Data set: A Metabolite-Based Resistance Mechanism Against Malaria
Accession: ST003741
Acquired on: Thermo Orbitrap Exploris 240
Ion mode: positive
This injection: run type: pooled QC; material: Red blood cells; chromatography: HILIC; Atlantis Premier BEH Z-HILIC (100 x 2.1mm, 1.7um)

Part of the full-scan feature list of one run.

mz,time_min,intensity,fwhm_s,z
292.836,7.69,1.1e5,7,-
610.718,7.69,1.0e5,24,-
448.740,7.69,8.3e4,13,-
616.663,7.69,6.6e4,6,-
534.699,7.69,5.5e4,13,-
78.962,7.69,5.4e4,7,-
838.094,7.69,4.9e4,7,-
778.640,7.69,4.3e4,7,-
880.076,7.69,3.7e4,12,1
714.649,7.71,5.0e5,7,1
60.304,7.71,3.8e5,7,-
798.610,7.71,3.2e5,8,1
280.818,7.71,2.4e5,13,-
442.795,7.71,2.1e5,24,-
358.834,7.71,2.1e5,21,-
60.526,7.71,1.6e5,7,-
69.633,7.71,1.4e5,7,-
86.060,7.71,1.2e5,6,-
881.574,7.71,1.2e5,7,-
276.871,7.71,1.1e5,24,-
271.853,7.71,1.0e5,32,-
72.712,7.71,1.0e5,9,-
532.702,7.71,8.9e4,14,-
694.679,7.71,8.5e4,18,-
450.738,7.71,7.3e4,11,-
69.855,7.71,6.4e4,7,-
360.832,7.71,5.4e4,21,-
364.779,7.71,5.3e4,14,-
284.813,7.71,4.4e4,8,-
523.736,7.71,4.2e4,19,-
884.571,7.71,4.2e4,7,-
79.184,7.71,3.7e4,7,-
378.804,7.72,3.8e5,9,-
210.882,7.72,3.7e5,10,-
837.594,7.72,2.0e5,7,1
836.594,7.72,1.3e5,8,-
292.834,7.72,1.1e5,10,-
166.950,7.72,9.2e4,13,-
753.632,7.72,6.5e4,9,-
438.777,7.72,5.7e4,18,-
210.888,7.72,5.3e4,10,-
796.115,7.72,4.6e4,6,-
525.735,7.72,3.8e4,6,-
380.802,7.72,3.8e4,8,-
357.812,7.74,4.5e4,13,-
133.105,7.74,3.9e4,41,-
497.235,7.74,3.8e4,23,-
879.077,7.74,3.7e4,5,-
132.102,7.79,4.0e5,53,-
104.070,7.79,1.9e5,13,-
405.224,7.79,5.0e4,27,-
166.086,7.79,4.9e4,22,-
232.810,7.80,1.0e5,8,-
194.855,7.80,4.8e4,19,-
481.774,7.80,4.6e4,6,-
106.950,7.80,4.0e4,31,-
484.694,7.80,3.7e4,5,-
214.084,7.82,2.6e5,7,1
397.813,7.82,8.5e4,5,-
289.141,7.82,7.0e4,18,1
316.772,7.82,5.6e4,6,-
494.811,7.82,5.5e4,4,-
371.255,7.82,5.3e4,18,-
400.733,7.82,5.2e4,5,-
313.852,7.82,4.1e4,5,-
277.104,7.83,4.9e5,19,1
156.042,7.83,1.4e5,28,-
129.138,7.83,4.8e4,31,-
116.070,7.85,1.7e5,47,1
233.078,7.86,4.2e5,22,-
231.099,7.86,6.1e4,22,-
176.123,7.86,4.4e4,9,-
211.084,7.86,4.2e4,23,-
441.261,7.86,3.9e4,18,-
202.144,7.88,8.9e4,14,-
190.143,7.88,8.8e4,8,-
256.081,7.88,8.8e4,8,-
315.156,7.88,8.4e4,23,-
103.039,7.88,5.8e4,9,-
176.124,7.88,4.0e4,4,-
189.052,7.89,2.0e5,26,-
369.223,7.89,5.3e4,30,-
210.089,7.91,8.3e4,25,-
160.181,7.91,5.3e4,29,-
510.783,7.91,3.8e4,12,-
267.110,7.92,4.1e4,14,-
216.123,7.92,4.0e4,6,-
125.107,7.92,3.9e4,32,-
368.219,7.94,2.4e5,30,-
171.149,7.94,2.2e5,71,-
617.179,7.94,3.7e4,32,-
104.107,7.96,4.9e4,32,-
338.842,7.96,4.4e4,22,-
426.822,7.96,4.1e4,14,-
266.151,7.97,9.1e4,28,-
264.844,7.97,6.9e4,18,-
121.087,7.97,3.7e4,42,-
182.058,7.99,1.3e5,11,-
198.064,7.99,6.4e4,29,-
230.079,8.00,4.8e5,7,1
